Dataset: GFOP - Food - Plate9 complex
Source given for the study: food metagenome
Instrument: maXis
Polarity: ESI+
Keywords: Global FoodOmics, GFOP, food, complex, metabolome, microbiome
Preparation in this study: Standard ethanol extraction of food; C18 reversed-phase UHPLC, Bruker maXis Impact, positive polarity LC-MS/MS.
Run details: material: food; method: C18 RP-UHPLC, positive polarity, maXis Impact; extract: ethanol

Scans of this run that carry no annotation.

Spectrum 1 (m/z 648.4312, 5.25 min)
Mass	relative abundance
133.0941	1.00
89.0657	0.49
177.1230	0.41
124.0882	0.38
102.0741	0.32
146.1024	0.21
155.1091	0.15
87.0501	0.11
80.0598	0.11
144.0859	0.11

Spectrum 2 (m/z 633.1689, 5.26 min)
Mass	relative abundance
133.0941	1.00
89.0656	0.51
124.0885	0.44
102.0744	0.43
117.0254	0.39
177.1230	0.33
146.1029	0.28
80.0601	0.15
73.0337	0.13
87.0504	0.11

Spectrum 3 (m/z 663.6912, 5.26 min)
Mass	relative abundance
133.0940	1.00
89.0657	0.50
124.0883	0.43
177.1229	0.42
102.0743	0.38
146.1029	0.23
155.1086	0.14
80.0602	0.13
87.0503	0.10
73.0339	0.09

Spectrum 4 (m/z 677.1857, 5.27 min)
Mass	relative abundance
133.0919	1.00
89.0642	0.51
177.1200	0.43
124.0864	0.42
102.0725	0.35
146.1004	0.22
155.1061	0.15
80.0587	0.13
87.0488	0.11
73.0327	0.10

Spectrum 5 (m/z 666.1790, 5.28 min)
Mass	relative abundance
133.0918	1.00
89.0642	0.51
124.0863	0.46
102.0725	0.38
177.1201	0.38
146.1005	0.21
80.0588	0.15
155.1061	0.14
87.0486	0.11
73.0329	0.10

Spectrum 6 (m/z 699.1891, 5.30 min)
Mass	relative abundance
133.0899	1.00
89.0630	0.51
124.0845	0.43
177.1173	0.42
102.0712	0.36
146.0980	0.24
155.1038	0.16
80.0576	0.13
87.0475	0.11
221.1445	0.10

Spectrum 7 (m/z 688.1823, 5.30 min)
Mass	relative abundance
133.0899	1.00
89.0628	0.50
124.0846	0.47
102.0710	0.40
177.1174	0.39
146.0975	0.23
155.1034	0.16
80.0575	0.13
87.0476	0.12
221.1444	0.09

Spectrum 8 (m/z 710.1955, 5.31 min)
Mass	relative abundance
133.0899	1.00
89.0630	0.47
177.1172	0.42
124.0846	0.42
102.0709	0.34
146.0980	0.25
155.1038	0.16
80.0576	0.11
87.0471	0.11
221.1444	0.11

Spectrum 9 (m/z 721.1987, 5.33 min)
Mass	relative abundance
133.0891	1.00
89.0625	0.50
124.0838	0.44
177.1161	0.40
102.0704	0.38
146.0971	0.25
155.1030	0.15
80.0573	0.13
87.0469	0.12
73.0311	0.09

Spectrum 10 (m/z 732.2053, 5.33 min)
Mass	relative abundance
133.0891	1.00
89.0624	0.44
177.1162	0.44
124.0838	0.44
102.0705	0.34
146.0972	0.26
155.1028	0.18
221.1429	0.11
80.0572	0.11
87.0469	0.10

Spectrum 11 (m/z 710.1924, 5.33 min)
Mass	relative abundance
133.0892	1.00
89.0622	0.48
124.0839	0.44
177.1158	0.36
102.0705	0.33
146.0977	0.27
155.1027	0.16
87.0466	0.11
80.0568	0.10
221.1445	0.09

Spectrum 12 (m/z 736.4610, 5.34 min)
Mass	relative abundance
133.0889	1.00
89.0625	0.48
177.1162	0.43
124.0838	0.41
102.0703	0.33
146.0969	0.26
155.1031	0.15
221.1432	0.13
87.0466	0.12
80.0573	0.10

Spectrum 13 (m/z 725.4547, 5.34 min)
Mass	relative abundance
133.0891	1.00
89.0624	0.55
177.1159	0.47
124.0837	0.45
102.0702	0.33
146.0968	0.24
155.1025	0.17
87.0464	0.11
221.1437	0.10
80.0572	0.10

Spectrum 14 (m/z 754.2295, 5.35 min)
Mass	relative abundance
133.0911	1.00
89.0637	0.47
124.0857	0.44
177.1189	0.43
102.0719	0.34
146.0995	0.25
155.1052	0.17
80.0583	0.12
87.0480	0.11
221.1469	0.11

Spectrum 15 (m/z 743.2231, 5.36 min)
Mass	relative abundance
133.0911	1.00
89.0637	0.47
124.0855	0.47
177.1188	0.40
102.0720	0.38
146.0991	0.24
155.1050	0.15
80.0580	0.12
87.0481	0.12
221.1464	0.09

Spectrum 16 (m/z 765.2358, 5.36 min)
Mass	relative abundance
133.0910	1.00
177.1191	0.46
89.0637	0.44
124.0856	0.43
102.0718	0.31
146.0994	0.27
155.1051	0.16
221.1466	0.11
87.0480	0.11
80.0583	0.10

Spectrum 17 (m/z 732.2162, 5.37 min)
Mass	relative abundance
133.0912	1.00
124.0854	0.48
102.0718	0.45
177.1177	0.42
89.0635	0.38
146.0994	0.31
117.0229	0.21
155.1053	0.13
87.0484	0.09
134.0942	0.09

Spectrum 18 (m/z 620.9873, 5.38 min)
Mass	relative abundance
133.0891	1.00
89.0625	0.57
124.0838	0.51
102.0705	0.44
177.1163	0.38
146.0975	0.22
80.0573	0.18
73.0312	0.15
155.1028	0.14
87.0468	0.12

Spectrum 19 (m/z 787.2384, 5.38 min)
Mass	relative abundance
133.0892	1.00
177.1164	0.45
89.0625	0.44
124.0838	0.43
102.0705	0.32
146.0975	0.28
155.1028	0.17
221.1434	0.11
87.0470	0.11
80.0572	0.10

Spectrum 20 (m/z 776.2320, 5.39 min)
Mass	relative abundance
133.0891	1.00
89.0625	0.49
124.0840	0.45
177.1163	0.41
102.0704	0.35
146.0972	0.27
155.1031	0.18
87.0468	0.12
221.1436	0.11
80.0571	0.10

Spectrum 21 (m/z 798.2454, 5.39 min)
Mass	relative abundance
133.0891	1.00
177.1165	0.47
124.0839	0.43
89.0625	0.41
102.0704	0.31
146.0973	0.27
155.1031	0.18
221.1432	0.12
87.0468	0.10
80.0572	0.10

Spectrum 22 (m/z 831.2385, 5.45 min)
Mass	relative abundance
133.0851	1.00
177.1110	0.52
124.0800	0.46
89.0594	0.46
102.0672	0.33
146.0928	0.28
155.0981	0.20
87.0438	0.12
80.0547	0.12
221.1369	0.11

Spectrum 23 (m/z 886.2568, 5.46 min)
Mass	relative abundance
133.0828	1.00
177.1078	0.48
89.0582	0.41
124.0779	0.36
146.0904	0.26
102.0656	0.26
155.0957	0.16
221.1328	0.14
168.1026	0.10
87.0424	0.10

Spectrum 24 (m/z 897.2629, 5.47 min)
Mass	relative abundance
133.0829	1.00
177.1078	0.51
89.0581	0.39
124.0778	0.37
146.0903	0.28
102.0654	0.26
221.1325	0.16
155.0953	0.16
168.1029	0.12
87.0426	0.11

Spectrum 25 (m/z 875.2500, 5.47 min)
Mass	relative abundance
133.0827	1.00
177.1077	0.45
89.0582	0.40
124.0778	0.37
146.0903	0.29
102.0653	0.26
155.0953	0.18
221.1328	0.13
87.0425	0.11
168.1032	0.10

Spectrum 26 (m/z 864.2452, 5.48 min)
Mass	relative abundance
133.0825	1.00
177.1077	0.50
124.0773	0.46
89.0583	0.38
146.0900	0.29
102.0655	0.26
155.0953	0.16
221.1317	0.15
87.0426	0.13
80.0535	0.09

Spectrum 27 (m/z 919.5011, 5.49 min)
Mass	relative abundance
133.0793	1.00
177.1034	0.52
89.0559	0.44
124.0745	0.33
146.0864	0.27
102.0630	0.24
221.1271	0.16
155.0917	0.15
87.0402	0.12
168.0991	0.10

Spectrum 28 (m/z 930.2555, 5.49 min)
Mass	relative abundance
133.0794	1.00
177.1034	0.52
89.0560	0.41
124.0748	0.32
146.0865	0.25
102.0629	0.20
155.0914	0.16
221.1268	0.15
87.0402	0.10
168.0987	0.10

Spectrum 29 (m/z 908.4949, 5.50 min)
Mass	relative abundance
133.0794	1.00
177.1032	0.45
89.0560	0.39
124.0749	0.38
146.0863	0.26
102.0630	0.24
155.0909	0.15
221.1265	0.14
87.0409	0.12
168.0985	0.10

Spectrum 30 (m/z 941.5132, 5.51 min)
Mass	relative abundance
133.0795	1.00
177.1032	0.51
89.0558	0.43
124.0748	0.32
146.0865	0.25
102.0631	0.19
221.1271	0.16
155.0915	0.14
168.0988	0.13
87.0404	0.10
